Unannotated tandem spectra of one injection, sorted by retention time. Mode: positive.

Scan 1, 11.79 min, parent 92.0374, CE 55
89.0027 (15), 74.0824 (9), 66.0220 (14), 65.9698 (11), 65.0394 (23), 65.0268 (14), 52.0191 (100)

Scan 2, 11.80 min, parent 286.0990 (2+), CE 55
273.0435 (7), 255.0334 (3), 241.0534 (7), 233.0446 (5), 215.0342 (10), 212.0709 (9), 207.0654 (20), 189.0549 (76), 180.0891 (10), 179.0860 (100), 178.0779 (83), 171.0444 (18), 171.0142 (14), 169.0287 (7), 155.0189 (5), 56.9656 (4)

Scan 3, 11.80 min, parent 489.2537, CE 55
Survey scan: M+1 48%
191.0858 (5), 180.0890 (6), 179.0858 (100), 178.0780 (33), 72.0816 (9)

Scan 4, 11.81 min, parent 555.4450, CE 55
179.0858 (100), 178.0780 (57), 95.0610 (8)

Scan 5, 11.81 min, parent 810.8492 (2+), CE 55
255.0870 (11), 196.0937 (4), 192.0895 (4), 191.0880 (28), 180.0892 (13), 179.0860 (100), 178.0780 (76), 173.0774 (22), 165.0700 (9)

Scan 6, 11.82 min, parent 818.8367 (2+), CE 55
337.1226 (3), 273.0437 (11), 271.0645 (6), 253.0538 (7), 241.0539 (9), 233.0449 (6), 215.0342 (12), 212.0710 (7), 207.0655 (11), 189.0549 (52), 180.0892 (14), 179.0859 (100), 178.0780 (69), 171.0444 (12), 169.0287 (3)

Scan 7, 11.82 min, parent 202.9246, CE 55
181.9818 (45), 171.0140 (73), 161.0824 (47), 133.1017 (74), 121.0436 (100), 119.0859 (46), 113.0160 (45), 105.0704 (55), 101.9197 (48), 96.9466 (44), 84.9603 (74), 76.9649 (39), 67.0551 (47), 52.0487 (59)

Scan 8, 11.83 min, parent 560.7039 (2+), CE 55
354.0982 (4), 353.0947 (14), 239.0156 (3), 228.0431 (5), 205.0271 (6), 187.0166 (10), 185.0008 (4), 181.0925 (5), 180.0894 (18), 179.0860 (100), 178.0779 (73), 169.0060 (8), 165.0701 (8)

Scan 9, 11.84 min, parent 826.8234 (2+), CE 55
354.0979 (5), 353.0948 (17), 335.0847 (5), 241.0158 (5), 228.0429 (4), 205.0270 (3), 187.0166 (9), 185.0009 (4), 180.0891 (16), 179.0859 (100), 178.0779 (78), 169.0061 (6), 165.0701 (7)

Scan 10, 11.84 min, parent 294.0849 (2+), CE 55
304.8809 (7), 204.0304 (7), 203.9645 (7), 203.9527 (8), 186.0198 (4), 180.0893 (14), 179.0859 (100), 178.0780 (59), 177.0701 (4), 165.0699 (9), 130.0656 (25), 109.1016 (4), 98.0606 (5), 84.0814 (4), 83.0861 (4), 81.0706 (7), 80.5907 (4), 72.0815 (5), 70.0658 (4), 67.0550 (8), 65.6553 (4), 55.0550 (4)

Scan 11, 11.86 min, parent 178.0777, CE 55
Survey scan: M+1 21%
178.0777 (100), 176.0623 (1), 152.0622 (2)

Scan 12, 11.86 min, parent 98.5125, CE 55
82.0657 (4), 81.0453 (4), 72.9378 (3), 70.0660 (10), 56.9656 (6), 56.9430 (3), 56.0584 (5), 56.0503 (5), 56.0140 (59), 55.0551 (100), 55.0187 (13)

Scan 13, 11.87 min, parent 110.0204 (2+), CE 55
208.2507 (30), 173.5491 (15), 169.7535 (15), 162.1079 (15), 116.1298 (15), 115.2885 (18), 101.6926 (16), 93.0452 (21), 88.0051 (17), 84.5587 (15), 83.0610 (26), 81.0706 (22), 80.5911 (14), 77.1807 (15), 74.1094 (15), 70.0659 (62), 69.0455 (100), 68.0503 (96), 67.0551 (95), 65.5518 (19), 56.2874 (15), 55.0550 (19)

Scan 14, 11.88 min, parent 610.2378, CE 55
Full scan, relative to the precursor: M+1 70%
205.0763 (9), 196.0844 (4), 195.0807 (67), 179.0859 (7), 178.0781 (6), 177.0701 (5), 168.0891 (7), 167.0857 (100), 165.0702 (8), 152.0622 (5)

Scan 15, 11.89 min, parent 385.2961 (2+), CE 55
593.4703 (4), 540.8647 (4), 368.3535 (11), 356.9861 (4), 312.2974 (4), 311.2945 (41), 179.0860 (16), 178.0779 (6), 123.1172 (23), 122.0549 (9), 120.0578 (100), 102.0919 (30), 95.0860 (11), 84.0814 (14), 81.0705 (28), 80.0269 (9), 73.9045 (4), 71.0863 (7), 68.1147 (4), 65.5905 (4), 63.0004 (6), 57.0707 (4)

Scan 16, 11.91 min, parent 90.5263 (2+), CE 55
156.9907 (6), 154.9903 (14), 133.9749 (21), 131.9745 (37), 118.9675 (8), 117.9599 (21), 116.9722 (33), 115.9645 (69), 113.9641 (100), 108.9586 (9), 106.0150 (4), 99.5129 (6), 98.9616 (5), 98.5125 (11), 97.0101 (15), 96.0097 (6), 89.0024 (4), 88.0049 (24), 87.0047 (32), 72.9379 (24), 65.0393 (13), 57.9356 (7)

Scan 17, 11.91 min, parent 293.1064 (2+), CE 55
304.8783 (4), 273.0440 (6), 247.0604 (5), 241.0541 (5), 229.0497 (10), 226.0868 (7), 221.0810 (13), 203.0705 (43), 202.5908 (7), 201.0547 (4), 185.0600 (7), 183.0443 (12), 180.0892 (12), 179.0859 (100), 178.0779 (69), 130.0653 (6)

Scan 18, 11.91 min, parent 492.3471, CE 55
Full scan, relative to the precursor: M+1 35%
433.7030 (5), 382.1496 (5), 376.2561 (6), 304.8728 (48), 267.0429 (8), 208.0215 (5), 180.0890 (10), 179.0858 (100), 178.0779 (56), 143.0862 (6), 139.9393 (5), 107.0865 (5), 83.8741 (5), 81.0707 (7), 81.0045 (5), 79.8712 (5), 77.9542 (4)

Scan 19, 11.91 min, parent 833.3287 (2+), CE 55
367.1103 (4), 353.0950 (5), 273.0434 (4), 241.0537 (3), 229.0498 (7), 221.0808 (4), 203.0704 (16), 201.0323 (4), 189.0548 (6), 183.0442 (4), 180.0891 (14), 179.0858 (100), 178.0779 (72), 165.0700 (4)

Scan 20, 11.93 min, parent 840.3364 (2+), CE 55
367.1105 (7), 351.1376 (3), 273.0436 (4), 247.0604 (5), 229.0499 (9), 226.0867 (3), 221.0812 (5), 203.0704 (22), 201.0322 (6), 185.0598 (4), 183.0443 (5), 180.0891 (12), 179.0858 (100), 178.0779 (75), 165.0702 (4)

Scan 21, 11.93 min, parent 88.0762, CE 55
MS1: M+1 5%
88.0763 (100), 72.0452 (1), 70.0658 (2)

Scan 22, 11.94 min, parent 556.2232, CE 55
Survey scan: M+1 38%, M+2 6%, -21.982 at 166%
180.0890 (7), 179.0857 (100), 178.0779 (55), 95.0609 (8)

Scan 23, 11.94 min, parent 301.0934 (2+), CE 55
350.2254 (7), 314.2838 (7), 304.8817 (23), 304.8604 (12), 202.1727 (52), 202.1614 (12), 199.0165 (7), 180.0890 (13), 179.3606 (7), 179.0860 (100), 178.0779 (84), 165.9770 (8), 165.0700 (11), 133.1014 (38), 131.0858 (8), 117.0701 (7), 97.5523 (8), 85.3993 (7), 84.7902 (7), 81.3536 (7), 81.2279 (7), 71.6947 (6)

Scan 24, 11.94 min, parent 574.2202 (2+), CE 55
367.1105 (10), 349.0996 (4), 239.0157 (5), 201.0322 (15), 199.0164 (6), 180.0890 (11), 179.0859 (100), 178.0779 (78), 173.0011 (9), 165.0703 (7), 154.9904 (5), 117.9588 (3)

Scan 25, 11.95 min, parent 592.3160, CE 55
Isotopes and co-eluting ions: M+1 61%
180.0891 (9), 179.0858 (100), 178.0780 (30), 112.0761 (3), 86.0971 (12), 69.0707 (5)

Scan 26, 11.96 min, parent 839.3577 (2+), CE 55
351.1382 (7), 273.0436 (6), 252.0658 (4), 247.0604 (8), 241.0538 (5), 229.0499 (18), 226.0865 (6), 221.0811 (11), 203.0705 (41), 185.0600 (9), 183.0444 (8), 180.0891 (12), 179.0859 (100), 178.0779 (75)

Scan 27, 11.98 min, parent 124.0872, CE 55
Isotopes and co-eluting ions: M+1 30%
124.0873 (100), 107.0609 (13), 97.0763 (5), 95.9951 (4), 83.0611 (11), 82.0659 (6), 82.0535 (4), 81.0706 (4), 81.0454 (16), 80.0502 (8), 56.0504 (9), 51.9232 (3)

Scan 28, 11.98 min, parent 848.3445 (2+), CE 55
368.1138 (4), 367.1107 (12), 349.1003 (4), 239.0154 (3), 201.0323 (14), 199.0166 (5), 180.0892 (18), 179.0859 (100), 178.0779 (81), 173.0011 (6), 165.0701 (6), 154.9904 (5)

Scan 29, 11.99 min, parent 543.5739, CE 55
380.2381 (71), 305.0894 (77), 304.8747 (75), 300.1668 (75), 179.0859 (100), 178.0780 (72), 135.9305 (64), 97.1104 (71), 71.0133 (87), 71.0102 (98), 58.9059 (78)

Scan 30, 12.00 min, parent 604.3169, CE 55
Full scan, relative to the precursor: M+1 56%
194.0970 (3), 180.0892 (4), 179.0859 (32), 178.0780 (11), 86.0971 (3), 69.0708 (3), 59.0613 (12), 58.0660 (100)

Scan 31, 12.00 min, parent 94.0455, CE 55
91.0549 (88), 77.0151 (57), 74.0294 (50), 71.1019 (61), 71.0608 (60), 71.0298 (67), 67.0550 (100), 53.0395 (88)

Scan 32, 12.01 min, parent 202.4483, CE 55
93.0704 (100), 91.9461 (75), 56.9975 (58)

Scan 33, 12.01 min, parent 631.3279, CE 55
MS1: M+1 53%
615.2900 (5), 565.6225 (4), 519.6028 (4), 304.8806 (17), 273.0430 (20), 259.0643 (5), 255.0332 (11), 246.9366 (4), 241.0536 (13), 203.0710 (10), 202.1958 (39), 179.0860 (62), 178.0778 (34), 95.9308 (4), 88.0592 (4), 85.0767 (100), 74.0565 (4), 71.0169 (4), 70.9034 (5), 68.0504 (4)

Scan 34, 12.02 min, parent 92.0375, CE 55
89.0026 (13), 76.9089 (9), 75.0056 (10), 71.0510 (9), 65.0394 (23), 64.9459 (9), 62.9298 (10), 62.0403 (10), 59.9310 (17), 56.9122 (9), 52.0190 (100)

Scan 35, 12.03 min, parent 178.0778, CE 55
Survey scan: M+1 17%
178.0778 (100), 176.0623 (1), 152.0622 (2)

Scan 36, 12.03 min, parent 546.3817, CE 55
179.0857 (100), 178.0779 (50), 86.0971 (11), 69.0706 (4)

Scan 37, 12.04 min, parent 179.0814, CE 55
177.0702 (100), 152.0620 (34)

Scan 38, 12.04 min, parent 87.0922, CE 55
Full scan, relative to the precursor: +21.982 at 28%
87.0924 (100), 70.0660 (79), 69.0707 (42), 65.9702 (13), 65.9393 (15)

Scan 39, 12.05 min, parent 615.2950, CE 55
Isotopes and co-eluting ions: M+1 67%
304.8831 (8), 304.8615 (7), 202.1461 (22), 202.1350 (5), 191.0859 (4), 179.0856 (32), 178.0780 (10), 167.0858 (3), 86.0972 (3), 69.0455 (100)

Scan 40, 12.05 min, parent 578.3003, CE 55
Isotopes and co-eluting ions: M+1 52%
304.8641 (6), 204.1273 (5), 204.1158 (6), 180.0892 (6), 179.0859 (100), 178.0779 (37), 165.0698 (3), 86.0970 (11), 69.0708 (3)

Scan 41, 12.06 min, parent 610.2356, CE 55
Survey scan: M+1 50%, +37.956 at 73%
217.0035 (5), 205.0763 (9), 196.0842 (5), 195.0807 (72), 193.0228 (4), 192.0081 (3), 191.0240 (8), 179.0864 (11), 178.0782 (8), 177.0699 (6), 168.0890 (6), 167.0858 (100), 165.0701 (8), 152.0621 (5), 150.0167 (3), 148.0182 (5), 146.0026 (5)

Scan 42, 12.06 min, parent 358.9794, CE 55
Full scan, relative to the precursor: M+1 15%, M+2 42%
179.0861 (7), 178.0781 (4), 167.0857 (4), 130.0655 (4), 121.0651 (4), 116.0532 (100), 88.0764 (6), 88.0222 (96), 70.0659 (4), 59.9911 (24)

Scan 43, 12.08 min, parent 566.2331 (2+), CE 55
351.1390 (4), 273.0429 (6), 247.0606 (8), 241.0540 (6), 229.0498 (17), 226.0865 (8), 221.0811 (14), 204.0740 (4), 203.0706 (45), 201.0550 (3), 185.0600 (8), 183.0444 (9), 180.0891 (18), 179.0860 (100), 178.0779 (66)

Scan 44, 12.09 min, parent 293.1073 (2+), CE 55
304.8701 (5), 273.0436 (7), 247.0604 (5), 241.0539 (6), 229.0501 (11), 226.0865 (9), 221.0812 (18), 204.0743 (3), 203.0704 (52), 201.0547 (7), 185.0598 (8), 183.0444 (17), 180.0890 (11), 179.0860 (100), 178.0779 (81)

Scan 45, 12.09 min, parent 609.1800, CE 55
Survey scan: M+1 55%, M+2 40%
259.0180 (17), 235.0145 (14), 217.0037 (26), 209.0349 (9), 205.8930 (7), 205.0762 (12), 195.0808 (83), 192.0081 (17), 191.0241 (58), 189.0450 (7), 189.0086 (10), 179.0860 (67), 178.0779 (41), 173.9977 (29), 167.0858 (100), 164.0132 (7), 161.0137 (12), 149.0025 (12), 148.0183 (51), 146.0027 (37), 69.0707 (7), 62.9299 (10)

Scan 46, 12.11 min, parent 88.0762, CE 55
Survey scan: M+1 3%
88.0763 (100), 70.0659 (2)

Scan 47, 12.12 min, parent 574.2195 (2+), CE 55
367.1105 (8), 349.0999 (3), 239.0158 (5), 201.0322 (14), 199.0165 (4), 180.0892 (13), 179.0859 (100), 178.0780 (66), 173.0010 (8), 170.9857 (3), 165.0703 (7), 154.9903 (4), 117.9592 (3)

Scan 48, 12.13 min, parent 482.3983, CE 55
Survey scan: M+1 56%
449.3705 (26), 304.8842 (55), 304.8623 (100), 227.2361 (30), 201.0551 (32), 179.0861 (46), 178.0779 (28), 104.0453 (34), 65.9834 (23), 65.9384 (32)

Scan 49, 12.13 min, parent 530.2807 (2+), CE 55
367.1106 (10), 349.0998 (4), 239.0157 (5), 201.0324 (15), 199.0166 (4), 180.0892 (10), 179.0860 (100), 178.0780 (48), 173.0012 (7), 167.0857 (4), 165.0702 (5), 154.9903 (6), 117.9589 (3)

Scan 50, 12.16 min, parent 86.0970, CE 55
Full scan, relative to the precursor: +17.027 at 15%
86.0971 (100), 70.0659 (3), 69.0707 (8), 68.0503 (1), 58.0660 (1)

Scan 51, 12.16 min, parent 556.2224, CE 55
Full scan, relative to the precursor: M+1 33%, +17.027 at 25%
180.0892 (6), 179.0858 (100), 178.0779 (64), 95.0861 (3), 95.0610 (10), 81.0706 (3)

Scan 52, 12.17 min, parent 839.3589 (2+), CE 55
351.1384 (8), 273.0436 (6), 252.0658 (5), 247.0605 (9), 241.0538 (4), 229.0499 (20), 226.0865 (7), 221.0812 (11), 203.0705 (42), 201.0546 (3), 185.0601 (9), 183.0443 (9), 180.0891 (10), 179.0858 (100), 178.0779 (71)

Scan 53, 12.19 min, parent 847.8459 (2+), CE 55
367.1106 (14), 349.1001 (4), 239.0155 (4), 201.0323 (15), 199.0167 (5), 180.0891 (12), 179.0859 (100), 178.0779 (78), 173.0011 (6), 165.0701 (7), 154.9904 (5)

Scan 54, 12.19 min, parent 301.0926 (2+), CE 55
283.2416 (13), 206.9036 (21), 206.8939 (14), 180.0889 (13), 179.0864 (100), 178.0778 (78), 175.1481 (19), 165.0704 (14), 147.1171 (21), 133.1013 (33), 121.1016 (32), 119.0858 (19), 109.1017 (23), 107.0859 (26), 105.0704 (19), 95.0860 (39), 93.0705 (26), 91.0548 (28), 81.0706 (22), 79.0549 (16), 67.0549 (26), 57.0707 (15)

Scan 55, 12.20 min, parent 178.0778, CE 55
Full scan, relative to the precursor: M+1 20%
178.0778 (100), 176.0623 (1), 152.0622 (2)

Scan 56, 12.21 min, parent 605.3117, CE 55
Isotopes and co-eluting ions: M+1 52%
517.5480 (6), 507.8997 (6), 474.0390 (6), 406.8613 (6), 304.8814 (17), 301.8168 (5), 282.0482 (5), 194.0969 (7), 179.0858 (31), 178.0781 (22), 101.9013 (5), 71.0969 (7), 60.0565 (19), 59.0612 (100), 58.0660 (34), 58.0076 (5)

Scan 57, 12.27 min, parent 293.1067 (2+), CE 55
304.8658 (6), 273.0439 (8), 247.0609 (5), 241.0539 (5), 229.0497 (9), 226.0868 (7), 221.0814 (12), 203.9269 (6), 203.0705 (44), 201.0551 (6), 185.0601 (10), 183.0443 (13), 180.0892 (14), 179.0860 (100), 178.0780 (80), 165.0339 (3), 151.1117 (10), 110.0605 (12), 98.0607 (3), 95.0862 (4), 95.0498 (6), 81.0707 (3)

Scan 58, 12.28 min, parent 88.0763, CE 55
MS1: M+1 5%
88.0763 (100), 70.0659 (2)

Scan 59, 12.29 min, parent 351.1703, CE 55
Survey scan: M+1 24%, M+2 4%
304.8869 (4), 304.8656 (14), 180.0891 (8), 179.0859 (100), 178.0779 (68), 105.0737 (4), 93.0372 (15), 91.0580 (13), 79.0218 (4), 77.0425 (15), 75.0268 (8), 73.0476 (6), 69.0706 (13), 61.0113 (7), 59.0320 (7)

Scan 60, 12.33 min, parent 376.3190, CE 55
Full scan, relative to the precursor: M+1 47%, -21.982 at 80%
304.8751 (100), 227.1759 (26), 166.0180 (24), 163.0313 (27), 162.0726 (24), 108.8870 (27), 94.9109 (28), 84.0818 (23), 81.0707 (27), 80.8895 (31), 73.9809 (29), 71.0472 (28), 51.0239 (24)

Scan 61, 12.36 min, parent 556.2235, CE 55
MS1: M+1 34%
270.2796 (3), 252.2684 (4), 180.0890 (7), 179.0859 (100), 178.0780 (59), 95.0861 (4), 95.0610 (9), 81.0706 (4), 69.0707 (4), 67.0551 (4), 60.0453 (4)

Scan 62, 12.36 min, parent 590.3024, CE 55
570.0492 (4), 545.6303 (4), 416.9017 (3), 398.0669 (3), 304.8839 (6), 304.8640 (8), 242.0766 (4), 234.9182 (3), 180.0890 (8), 179.0858 (100), 178.0780 (49), 103.0075 (3), 102.0730 (3), 86.0972 (6), 84.0817 (9), 80.9273 (4), 69.0706 (4), 56.9867 (4)

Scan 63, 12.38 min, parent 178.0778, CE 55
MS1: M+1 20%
178.0779 (100), 176.0624 (1), 152.0621 (2)

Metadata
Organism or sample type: Bacteroides thetaiotaomicron
Instrument: Thermo Q-Exactive HF
Treatment: 13C-labelled inulin tracer
Method: Fmoc-derivatization-LC-HRMS
Time: 24 h
Material: microbial cells
Strain: ATCC 29148
This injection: sample source: Bacteroides thetaiotaomicron cells
Data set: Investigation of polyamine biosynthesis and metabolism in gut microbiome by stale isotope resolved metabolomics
